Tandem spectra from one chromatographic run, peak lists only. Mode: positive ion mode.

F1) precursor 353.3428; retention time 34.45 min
{95.0852, 179}
{95.9571, 41}
{97.1010, 280}
{104.0949, 38}
{107.0854, 73}
{109.1011, 464}
{111.1167, 265}
{115.0751, 70}
{121.1007, 84}
{123.1168, 325}
{125.0960, 190}
{125.1321, 56}
{128.9537, 82}
{135.1171, 57}
{137.1320, 131}
{149.1327, 356}
{151.1481, 235}
{163.1477, 58}
{165.1645, 63}
{167.1424, 86}
{177.1637, 62}
{191.1799, 163}
{196.9032, 51}
{247.2200, 50}
{277.2871, 58}
{317.3209, 106}
{321.8461, 41}
{335.3296, 199}
{353.3384, 1000}

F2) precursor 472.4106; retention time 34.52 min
{177.0037, 61}
{179.2075, 53}
{188.0355, 97}
{207.0875, 50}
{216.2633, 67}
{235.0973, 45}
{248.2167, 74}
{267.1785, 121}
{269.1184, 47}
{310.1615, 44}
{329.3651, 69}
{333.0947, 60}
{345.2578, 54}
{349.4006, 72}
{387.1907, 180}
{388.0589, 47}
{389.4252, 56}
{398.4127, 49}
{400.3761, 46}
{409.4605, 43}
{411.6531, 54}
{412.3344, 104}
{414.4035, 172}
{415.3871, 141}
{416.1975, 97}
{417.3478, 596}
{427.4147, 182}
{430.3110, 57}
{436.4609, 60}
{437.4410, 453}
{438.3828, 58}
{444.3652, 55}
{447.1482, 108}
{455.3582, 1000}
{463.9539, 139}
{464.6819, 123}

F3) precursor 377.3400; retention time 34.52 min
{109.1011, 39}
{123.1168, 33}
{128.9538, 71}
{130.9444, 19}
{171.1792, 24}
{184.9317, 22}
{260.0892, 21}
{271.1769, 22}
{350.8296, 21}
{364.2878, 22}
{377.3393, 1000}

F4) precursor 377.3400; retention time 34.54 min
{70.9446, 34}
{109.1162, 42}
{123.0555, 60}
{148.9945, 37}
{151.0811, 36}
{167.1755, 63}
{181.0270, 51}
{191.0111, 87}
{193.1350, 36}
{195.0964, 88}
{204.1648, 43}
{205.0036, 40}
{209.1763, 75}
{210.1095, 65}
{219.1817, 47}
{222.0938, 47}
{229.1041, 38}
{233.1994, 61}
{237.1745, 45}
{247.2263, 40}
{261.1878, 35}
{263.2060, 35}
{268.9298, 36}
{275.0701, 84}
{289.0243, 32}
{292.0249, 63}
{293.0568, 71}
{303.2167, 105}
{317.2318, 71}
{319.3946, 266}
{330.2577, 123}
{331.3208, 155}
{341.3231, 89}
{349.3271, 43}
{359.2612, 1000}
{360.4218, 108}

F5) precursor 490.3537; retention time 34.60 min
{151.1300, 70}
{247.1710, 30}
{329.2099, 136}
{330.0117, 21}
{372.2554, 22}
{378.4061, 32}
{404.9157, 64}
{406.0018, 30}
{416.1793, 31}
{430.2345, 30}
{455.3904, 142}
{471.4818, 36}
{472.5677, 379}
{473.3683, 1000}
{481.3859, 47}

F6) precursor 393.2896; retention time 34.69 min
{71.0900, 62}
{97.1116, 37}
{113.0315, 75}
{134.9535, 46}
{148.9411, 262}
{150.0026, 218}
{151.0632, 168}
{163.1519, 43}
{169.0782, 74}
{175.1243, 32}
{179.2051, 31}
{193.1871, 50}
{195.1782, 27}
{207.2259, 55}
{227.2451, 28}
{235.2125, 72}
{239.2469, 53}
{261.1789, 36}
{262.1632, 38}
{263.1838, 52}
{267.2630, 41}
{280.3109, 123}
{281.2817, 348}
{291.2982, 26}
{305.2932, 27}
{308.2065, 31}
{323.2439, 30}
{333.2416, 103}
{335.3752, 239}
{337.3894, 67}
{347.3668, 105}
{349.1070, 58}
{351.2007, 78}
{361.3511, 34}
{375.3335, 1000}
{376.3283, 519}

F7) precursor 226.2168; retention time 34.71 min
{122.0285, 101}
{140.0137, 35}
{140.9714, 54}
{142.1891, 39}
{148.1430, 30}
{149.0091, 32}
{156.0386, 82}
{162.8930, 26}
{163.8532, 35}
{166.1276, 208}
{167.1731, 166}
{167.9612, 69}
{169.1486, 65}
{179.0968, 70}
{183.0678, 116}
{184.0952, 40}
{184.9504, 65}
{191.1143, 158}
{196.0637, 59}
{198.1246, 31}
{208.1989, 1000}

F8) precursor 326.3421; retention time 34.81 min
{69.0854, 138}
{70.0149, 47}
{74.0525, 119}
{88.0678, 95}
{110.0416, 38}
{132.1678, 232}
{133.0896, 98}
{135.0731, 39}
{138.1233, 83}
{164.1581, 51}
{175.0125, 100}
{179.1770, 67}
{182.1834, 112}
{194.1672, 55}
{199.1609, 89}
{209.1904, 67}
{239.2303, 43}
{244.0272, 40}
{250.9781, 1000}
{256.3114, 473}
{258.2739, 309}
{266.1993, 240}
{267.3148, 333}
{268.3386, 157}
{270.1303, 78}
{279.2174, 41}
{280.3467, 157}
{281.2326, 140}
{281.9415, 63}
{283.1387, 238}
{284.3090, 73}
{290.3541, 185}
{291.2249, 120}
{299.2504, 63}
{308.3190, 750}
{309.3361, 625}

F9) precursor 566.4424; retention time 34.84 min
{184.0922, 45}
{221.1824, 58}
{293.3643, 51}
{299.3182, 40}
{301.2292, 34}
{336.2537, 50}
{344.2964, 43}
{346.1805, 31}
{354.3969, 30}
{366.3811, 30}
{367.2921, 32}
{369.4492, 1000}
{370.0908, 45}
{376.7010, 35}
{383.3728, 41}
{440.3500, 36}
{449.5141, 41}
{450.3822, 44}
{481.0368, 60}
{482.5683, 31}
{485.5109, 36}
{503.4755, 65}
{505.8826, 161}
{507.2874, 200}
{509.4246, 35}
{511.3470, 128}
{511.9501, 37}
{521.5893, 122}
{523.2183, 33}
{530.4431, 160}
{531.5718, 105}
{548.7129, 648}
{549.5429, 333}
{550.7980, 57}
{555.9481, 74}
{557.5467, 69}

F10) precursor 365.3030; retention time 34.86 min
{95.1100, 32}
{110.9625, 48}
{123.1423, 45}
{137.0453, 71}
{151.1407, 42}
{157.0024, 31}
{185.2114, 55}
{191.1770, 78}
{193.1959, 31}
{197.2187, 52}
{205.1761, 31}
{211.1831, 38}
{221.2480, 35}
{225.1871, 53}
{235.2765, 71}
{239.2520, 102}
{253.2927, 54}
{254.1914, 40}
{265.2398, 49}
{267.0838, 33}
{281.1682, 33}
{287.3546, 33}
{289.3606, 105}
{291.2237, 41}
{295.3304, 37}
{305.3473, 155}
{306.3330, 58}
{309.3351, 83}
{320.0156, 33}
{321.3537, 46}
{323.3055, 151}
{333.3399, 46}
{343.8803, 53}
{347.3474, 1000}
{348.1371, 89}
{356.1713, 30}

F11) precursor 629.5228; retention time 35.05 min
{363.2744, 18}
{364.2830, 7}
{388.2811, 7}
{431.3367, 181}
{461.3352, 22}
{475.3996, 78}
{487.3986, 25}
{500.4078, 11}
{517.3974, 340}
{543.4615, 72}
{557.4783, 10}
{614.5001, 18}
{629.5228, 1000}

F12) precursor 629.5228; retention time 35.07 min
{364.3100, 40}
{431.3959, 203}
{461.4085, 62}
{475.5460, 58}
{487.4838, 74}
{517.4526, 1000}
{518.4622, 45}
{543.5165, 158}

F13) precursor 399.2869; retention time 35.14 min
{129.0528, 37}
{165.0043, 20}
{198.9880, 127}
{255.1625, 206}
{273.2151, 91}
{287.2924, 42}
{289.2892, 27}
{293.2321, 27}
{296.2954, 35}
{299.1357, 1000}
{325.3591, 33}
{339.0830, 121}
{343.2413, 43}
{355.3359, 25}
{363.3315, 73}
{381.3260, 463}
{382.2069, 44}

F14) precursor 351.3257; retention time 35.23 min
{95.0852, 684}
{97.1008, 410}
{107.0856, 101}
{109.1010, 908}
{111.1166, 358}
{113.0594, 339}
{121.1009, 120}
{123.0805, 131}
{123.1167, 998}
{135.1171, 117}
{137.0960, 215}
{137.1326, 1000}
{141.0909, 142}
{151.1121, 201}
{151.1478, 470}
{155.1070, 127}
{163.1486, 98}
{165.1273, 273}
{165.1637, 282}
{175.1465, 129}
{179.1435, 241}
{179.1793, 229}
{183.1380, 962}
{189.1638, 151}
{193.1590, 151}
{193.1964, 107}
{197.1531, 162}
{207.1742, 296}
{207.2112, 127}
{221.1903, 161}
{221.2273, 123}
{235.2041, 163}
{249.2211, 174}
{315.3051, 173}
{333.3144, 567}
{351.3296, 583}

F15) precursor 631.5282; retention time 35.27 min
{98.0965, 15}
{140.1069, 74}
{141.1105, 26}
{156.1375, 15}
{363.2741, 79}
{364.2779, 109}
{365.2823, 33}
{389.2878, 33}
{390.2905, 22}
{431.3367, 137}
{432.3398, 331}
{433.3428, 206}
{445.3490, 27}
{446.3524, 16}
{462.3393, 26}
{463.3441, 24}
{475.3994, 151}
{476.4032, 472}
{477.4060, 206}
{488.4030, 30}
{489.4026, 16}
{501.4122, 32}
{502.4167, 33}
{517.3972, 42}
{518.4012, 289}
{519.4043, 280}
{543.4579, 17}
{544.4649, 90}
{545.4675, 93}
{556.4679, 14}
{557.4741, 37}
{558.4815, 51}
{559.4871, 35}
{615.4974, 21}
{616.5087, 25}
{631.5305, 1000}

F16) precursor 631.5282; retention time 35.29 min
{364.2719, 35}
{365.3315, 30}
{431.3438, 67}
{432.4359, 200}
{433.3580, 126}
{462.4365, 35}
{463.3775, 31}
{475.4088, 54}
{476.4111, 132}
{477.4934, 47}
{488.4180, 65}
{489.4947, 76}
{517.4805, 142}
{518.4579, 760}
{519.4455, 1000}
{520.5116, 28}
{544.5380, 88}
{545.5131, 156}
{601.5430, 27}
{613.5411, 37}

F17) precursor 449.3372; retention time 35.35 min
{123.1612, 56}
{125.1057, 24}
{135.0585, 25}
{137.1156, 72}
{153.1789, 33}
{191.1448, 34}
{199.1404, 27}
{218.2618, 25}
{219.1653, 31}
{227.2589, 25}
{291.2262, 46}
{296.1577, 46}
{319.3473, 25}
{320.1690, 42}
{324.2701, 38}
{337.3247, 43}
{345.3337, 26}
{349.2605, 26}
{362.3666, 34}
{365.1091, 44}
{373.4529, 34}
{388.4706, 30}
{389.3520, 135}
{391.3849, 135}
{392.9101, 76}
{403.4460, 49}
{404.2806, 37}
{407.4623, 32}
{414.8329, 56}
{421.4683, 31}
{426.6588, 25}
{431.4490, 1000}
{432.5070, 61}
{433.1815, 84}
{440.2076, 26}
{440.9233, 27}

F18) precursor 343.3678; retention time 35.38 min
{206.0951, 450}
{240.2301, 1000}
{259.2051, 575}
{271.2279, 418}
{294.6853, 404}

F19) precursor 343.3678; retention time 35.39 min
{84.9486, 28}
{101.0580, 69}
{106.1323, 80}
{118.9564, 27}
{124.8901, 77}
{135.1724, 126}
{137.1540, 48}
{149.0872, 187}
{175.0926, 65}
{182.9621, 386}
{196.1248, 158}
{209.1811, 62}
{211.1905, 71}
{217.1770, 183}
{222.1566, 50}
{223.0776, 122}
{231.1106, 198}
{237.2574, 80}
{243.0820, 173}
{255.2109, 387}
{257.2796, 110}
{259.2997, 568}
{265.1796, 118}
{268.3298, 58}
{269.1761, 188}
{283.2182, 53}
{286.1007, 114}
{301.3632, 146}
{302.9305, 98}
{315.3433, 57}
{325.3771, 1000}

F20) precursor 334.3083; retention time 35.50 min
{123.0897, 458}
{124.1148, 276}
{135.0903, 121}
{136.1759, 345}
{162.8990, 419}
{173.0662, 250}
{190.1864, 176}
{191.1635, 111}
{212.1599, 280}
{232.0686, 382}
{245.9041, 227}
{248.9226, 1000}
{250.0751, 610}
{270.1881, 391}
{271.1995, 574}
{273.2986, 359}
{275.1125, 232}
{298.6928, 465}
{303.0977, 127}

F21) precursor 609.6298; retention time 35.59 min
{298.3078, 25}
{299.2544, 34}
{312.3508, 1000}
{323.3340, 21}
{355.0497, 348}
{415.2498, 25}
{481.2620, 22}
{524.3882, 21}
{549.4299, 40}
{551.2492, 34}
{553.4293, 98}
{554.3585, 52}
{574.6246, 32}
{577.0321, 20}
{591.5565, 148}
{592.4723, 61}
{593.4221, 27}

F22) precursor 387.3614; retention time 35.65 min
{85.0763, 64}
{97.1340, 33}
{107.0846, 38}
{109.0849, 30}
{135.0530, 28}
{149.1383, 30}
{177.0747, 32}
{179.1586, 73}
{189.0916, 44}
{193.1750, 76}
{203.2343, 34}
{205.2141, 30}
{207.1853, 74}
{217.2405, 48}
{219.2058, 141}
{221.1697, 42}
{229.1745, 31}
{233.2911, 138}
{235.2176, 33}
{243.2916, 51}
{247.2093, 63}
{257.2986, 38}
{259.2942, 102}
{261.2648, 113}
{275.2235, 89}
{287.3232, 254}
{301.3409, 62}
{303.3214, 38}
{313.2617, 33}
{317.3290, 52}
{327.2631, 49}
{329.3030, 29}
{343.3006, 37}
{360.8235, 28}
{369.3969, 1000}
{370.3495, 444}

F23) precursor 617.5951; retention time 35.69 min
{275.0165, 26}
{320.2585, 1000}
{361.4006, 27}
{404.3565, 28}
{410.3606, 22}
{444.1151, 22}
{478.9892, 21}
{499.5537, 25}
{505.5135, 26}
{513.4583, 29}
{532.2690, 51}
{533.0810, 52}
{554.4592, 44}
{555.4133, 22}
{557.3433, 49}
{559.6547, 25}
{565.6522, 20}
{572.6664, 30}
{583.1031, 44}
{599.4279, 201}
{600.4760, 133}
{607.5545, 59}
{609.9830, 25}

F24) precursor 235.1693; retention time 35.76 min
{118.0371, 1000}
{121.1325, 22}
{121.9748, 38}
{131.1695, 41}
{133.1591, 42}
{139.0712, 102}
{149.1747, 56}
{161.1962, 25}
{165.1751, 56}
{175.1697, 77}
{177.1860, 74}
{179.1227, 120}
{191.1184, 21}
{192.0843, 55}
{193.1562, 234}
{217.1995, 615}
{219.1764, 39}

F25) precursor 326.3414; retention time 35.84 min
{99.0972, 65}
{109.1491, 24}
{132.1398, 101}
{133.1089, 45}
{145.0052, 34}
{162.1703, 44}
{175.0237, 155}
{180.0923, 28}
{193.1509, 30}
{211.2009, 21}
{212.1699, 21}
{221.2536, 33}
{222.1147, 27}
{226.1929, 30}
{235.2260, 26}
{239.1799, 58}
{240.2498, 120}
{245.0056, 75}
{251.0498, 1000}
{255.1504, 50}
{258.1879, 42}
{265.2333, 42}
{266.2108, 146}
{267.1544, 131}
{268.2551, 66}
{269.0939, 32}
{284.3083, 509}
{291.3586, 100}
{293.3505, 66}
{296.3401, 73}
{298.3352, 75}
{308.2581, 455}
{309.3011, 274}

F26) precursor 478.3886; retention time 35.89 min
{134.9149, 47}
{165.1793, 44}
{171.1375, 54}
{179.1527, 28}
{180.1669, 105}
{180.9899, 29}
{210.0468, 27}
{224.0843, 60}
{240.1635, 42}
{247.1834, 43}
{271.1729, 59}
{280.1835, 64}
{320.3249, 57}
{322.3843, 31}
{335.2695, 75}
{339.2839, 42}
{357.2739, 52}
{381.4623, 56}
{392.8853, 41}
{394.1419, 61}
{416.2779, 44}
{418.4527, 45}
{419.4446, 62}
{420.7341, 183}
{421.4729, 30}
{423.4475, 60}
{433.4161, 77}
{435.4299, 29}
{436.3718, 29}
{442.5216, 74}
{443.5305, 70}
{460.4349, 1000}
{461.4531, 768}
{462.4240, 41}
{463.4983, 34}
{469.4216, 35}

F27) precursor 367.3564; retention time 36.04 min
{97.0813, 84}
{109.0604, 94}
{111.0970, 97}
{123.1469, 120}
{125.1136, 92}
{127.1087, 31}
{137.0673, 146}
{149.0575, 122}
{151.1717, 61}
{157.0610, 41}
{163.1500, 54}
{167.1673, 87}
{177.1092, 125}
{191.2240, 171}
{205.2076, 31}
{213.1673, 54}
{221.2785, 33}
{233.2941, 59}
{239.2974, 40}
{241.2585, 37}
{255.2518, 42}
{269.2917, 54}
{283.2573, 50}
{291.3533, 55}
{293.3269, 69}
{307.3027, 56}
{308.2712, 33}
{309.0691, 412}
{310.1635, 62}
{322.3256, 41}
{323.3978, 34}
{325.2350, 46}
{331.4048, 355}
{340.3001, 166}
{349.3780, 1000}
{350.3282, 65}

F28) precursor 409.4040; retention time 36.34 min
{97.0935, 55}
{111.1137, 61}
{123.0984, 158}
{125.1677, 32}
{139.0952, 53}
{151.1163, 208}
{155.0911, 22}
{165.2062, 86}
{167.1359, 60}
{185.2289, 21}
{193.2145, 108}
{205.2112, 39}
{207.2415, 66}
{211.2599, 22}
{225.2604, 21}
{231.2077, 21}
{247.2296, 28}
{293.3453, 26}
{324.1645, 31}
{325.2990, 23}
{339.3687, 21}
{349.4202, 79}
{350.2018, 29}
{351.3754, 44}
{353.3661, 52}
{363.2244, 30}
{365.2415, 64}
{366.3592, 25}
{367.4391, 64}
{373.4454, 236}
{391.4347, 1000}
{392.4813, 193}

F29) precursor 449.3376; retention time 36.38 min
{123.0392, 48}
{162.0583, 42}
{163.0966, 30}
{169.0082, 34}
{179.1051, 118}
{224.1125, 54}
{228.9933, 36}
{231.1405, 40}
{247.2149, 40}
{260.8687, 42}
{282.2331, 26}
{289.2052, 46}
{291.2547, 48}
{319.2305, 28}
{321.3074, 47}
{323.2605, 29}
{327.1299, 38}
{331.1468, 28}
{349.2881, 37}
{353.2853, 43}
{360.3348, 30}
{365.2152, 39}
{371.1845, 100}
{376.2651, 34}
{389.3791, 279}
{390.1191, 43}
{391.3320, 108}
{392.2328, 50}
{393.3870, 89}
{403.3699, 78}
{405.1964, 32}
{411.3723, 34}
{413.4709, 106}
{431.3696, 1000}
{432.3703, 184}
{433.2652, 64}

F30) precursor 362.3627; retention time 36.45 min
{81.1012, 67}
{147.0283, 80}
{163.1966, 100}
{174.1952, 99}
{177.1723, 79}
{193.1680, 70}
{201.2026, 130}
{210.2527, 98}
{212.1544, 86}
{225.2034, 88}
{229.2120, 189}
{241.1787, 87}
{244.1926, 66}
{249.8247, 133}
{251.1190, 124}
{254.1468, 159}
{270.3016, 314}
{271.2099, 133}
{272.3230, 137}
{277.9564, 146}
{279.2797, 122}
{287.3417, 112}
{289.3084, 105}
{299.1093, 141}
{303.1790, 365}
{307.2957, 231}
{314.3616, 71}
{315.2845, 83}
{317.2921, 127}
{318.6985, 146}
{321.1279, 147}
{326.3076, 460}
{327.3571, 139}
{334.3621, 93}
{335.1114, 123}
{345.3900, 1000}

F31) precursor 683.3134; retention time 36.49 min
{264.2456, 471}
{265.2210, 147}
{374.4090, 21}
{401.2938, 20}
{429.1698, 59}
{445.0136, 32}
{464.3176, 21}
{502.5070, 320}
{503.6572, 171}
{504.7062, 25}
{505.6731, 62}
{520.6709, 101}
{521.5615, 22}
{552.6198, 26}
{585.5735, 56}
{601.1909, 22}
{623.4502, 85}
{624.4015, 28}
{625.3721, 35}
{637.3456, 28}
{639.3079, 23}
{651.6652, 32}
{665.3013, 71}
{666.3101, 1000}
{666.9692, 20}

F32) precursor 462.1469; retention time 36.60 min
{121.0979, 22}
{125.1380, 31}
{136.9688, 43}
{167.0643, 20}
{231.2046, 42}
{232.1724, 58}
{304.2743, 26}
{375.3274, 37}
{378.3877, 21}
{390.2782, 21}
{400.7621, 28}
{402.4928, 31}
{403.3860, 24}
{404.4974, 25}
{416.4036, 56}
{418.2075, 26}
{432.4008, 26}
{443.4421, 151}
{444.5059, 347}
{445.1613, 1000}
{446.0656, 27}
{453.4407, 101}

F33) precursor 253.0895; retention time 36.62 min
{99.0605, 26}
{109.0463, 48}
{133.1658, 62}
{137.1349, 49}
{153.1698, 59}
{166.0930, 48}
{175.0487, 69}
{177.0798, 41}
{182.1340, 24}
{191.1751, 25}
{193.1751, 103}
{195.0909, 324}
{197.1585, 22}
{209.1267, 20}
{211.1223, 180}
{217.2221, 246}
{218.1603, 31}
{235.2964, 1000}
{236.0920, 96}
{247.0795, 34}

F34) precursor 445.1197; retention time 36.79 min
{163.0196, 21}
{217.1568, 64}
{297.1743, 20}
{333.2993, 26}
{341.1050, 49}
{361.3547, 29}
{385.3478, 58}
{387.2549, 59}
{409.4708, 25}
{410.3100, 27}
{417.3843, 30}
{427.3985, 405}
{428.4754, 110}
{429.1433, 1000}
{436.8838, 67}

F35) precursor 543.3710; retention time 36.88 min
{210.2542, 45}
{291.3252, 57}
{292.2005, 49}
{299.2505, 58}
{311.0854, 46}
{313.8310, 66}
{357.2921, 129}
{389.1087, 49}
{398.2518, 51}
{411.4686, 100}
{413.4865, 63}
{423.4140, 62}
{429.3116, 92}
{449.3762, 70}
{450.5388, 55}
{458.1940, 70}
{459.2232, 161}
{461.4754, 53}
{466.5045, 72}
{467.5179, 93}
{469.5057, 48}
{473.5177, 47}
{480.6552, 72}
{483.3481, 287}
{485.3858, 332}
{486.4588, 149}
{487.4328, 139}
{496.4536, 133}
{498.5671, 79}
{501.2758, 173}
{507.2633, 77}
{508.4522, 471}
{525.7673, 1000}
{526.5268, 526}
{527.3701, 133}
{533.6762, 68}

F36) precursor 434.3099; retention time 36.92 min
{105.1417, 258}
{163.0946, 47}
{168.1080, 57}
{199.2211, 58}
{208.9347, 100}
{210.9293, 62}
{213.0075, 99}
{233.1765, 179}
{235.2638, 192}
{270.2932, 57}
{292.3376, 52}
{304.0859, 104}
{311.1729, 1000}
{321.1449, 112}
{322.9763, 404}
{324.2489, 87}
{325.0479, 274}
{346.0793, 46}
{349.0699, 145}
{352.9254, 80}
{357.7734, 53}
{371.9740, 74}
{374.4008, 103}
{375.2017, 69}
{376.3278, 293}
{377.2333, 71}
{390.8362, 109}
{396.2355, 166}
{397.1704, 58}
{398.2349, 85}
{399.4691, 128}
{406.4537, 94}
{416.3541, 798}
{417.3766, 423}
{423.5026, 94}
{425.4800, 68}

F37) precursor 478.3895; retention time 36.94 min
{133.1218, 50}
{179.0969, 61}
{181.1999, 38}
{219.2048, 56}
{241.2094, 123}
{251.2140, 45}
{279.2752, 37}
{287.2211, 39}
{296.2369, 43}
{310.2840, 49}
{316.3404, 70}
{347.3529, 213}
{349.2836, 380}
{365.1711, 48}
{374.4442, 40}
{393.0818, 111}
{393.9070, 47}
{401.4054, 58}
{403.4866, 135}
{405.3127, 433}
{408.7013, 40}
{415.3807, 73}
{418.3395, 60}
{419.4386, 42}
{420.5091, 74}
{421.1595, 53}
{423.3997, 49}
{433.4815, 161}
{434.3610, 109}
{435.0782, 57}
{442.8558, 113}
{444.5140, 51}
{447.3082, 44}
{460.4902, 1000}
{461.4727, 429}
{467.7306, 50}

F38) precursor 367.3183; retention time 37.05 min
{97.1198, 32}
{107.0220, 32}
{109.1425, 90}
{111.1161, 75}
{121.1279, 37}
{123.0433, 141}
{125.0275, 95}
{127.1579, 44}
{137.1827, 69}
{139.1029, 38}
{149.1563, 38}
{167.0833, 44}
{191.1642, 102}
{205.2357, 85}
{207.2115, 40}
{226.2239, 35}
{227.1956, 65}
{239.2449, 40}
{240.2563, 45}
{241.2726, 35}
{253.1708, 33}
{255.0190, 65}
{283.3161, 60}
{291.3069, 102}
{293.1383, 39}
{309.1020, 576}
{310.1667, 45}
{311.3557, 179}
{312.3160, 34}
{321.3906, 72}
{331.4065, 336}
{339.2952, 60}
{340.1423, 178}
{340.9442, 38}
{349.3437, 1000}
{350.3623, 70}

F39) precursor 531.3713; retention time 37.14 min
{157.1100, 84}
{164.9463, 46}
{195.0020, 43}
{205.1107, 82}
{207.1967, 78}
{216.9672, 54}
{229.1805, 79}
{236.1041, 47}
{265.2154, 97}
{285.2440, 136}
{291.1793, 71}
{355.8344, 98}
{371.3716, 364}
{381.3157, 50}
{385.4097, 305}
{405.3894, 54}
{414.4196, 86}
{417.3462, 48}
{419.3090, 93}
{436.7749, 46}
{455.3829, 80}
{471.2451, 355}
{473.5797, 305}
{474.3480, 54}
{475.4064, 310}
{484.5542, 61}
{486.5347, 183}
{495.5933, 104}
{496.5044, 187}
{501.6111, 55}
{512.8577, 198}
{513.4867, 1000}
{514.3754, 261}
{516.4260, 50}
{523.0778, 42}
{527.6940, 222}

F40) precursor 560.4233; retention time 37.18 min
{205.1250, 54}
{223.1929, 236}
{249.1748, 85}
{252.2058, 54}
{335.1939, 68}
{363.0135, 48}
{372.2620, 82}
{380.4143, 61}
{417.3935, 60}
{418.0127, 51}
{433.3197, 50}
{441.4706, 89}
{442.3057, 192}
{460.5201, 103}
{473.3864, 1000}
{475.5501, 199}
{476.5079, 93}
{479.2477, 77}
{486.0907, 59}
{498.5617, 53}
{499.4256, 57}
{500.4205, 127}
{501.4796, 287}
{502.5280, 85}
{503.4503, 74}
{504.4746, 85}
{513.3271, 60}
{515.5030, 540}
{516.4827, 98}
{517.3749, 98}
{524.4852, 171}
{525.4505, 121}
{528.4507, 52}
{530.3064, 62}
{542.5411, 946}
{543.4898, 578}

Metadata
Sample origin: Homo sapiens
Instrument: LTQ Orbitrap Velos
Material: primary lung fibroblasts
Time: 12 h
Method: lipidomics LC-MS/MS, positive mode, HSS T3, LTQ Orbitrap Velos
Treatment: icMERS-CoV infection
Project: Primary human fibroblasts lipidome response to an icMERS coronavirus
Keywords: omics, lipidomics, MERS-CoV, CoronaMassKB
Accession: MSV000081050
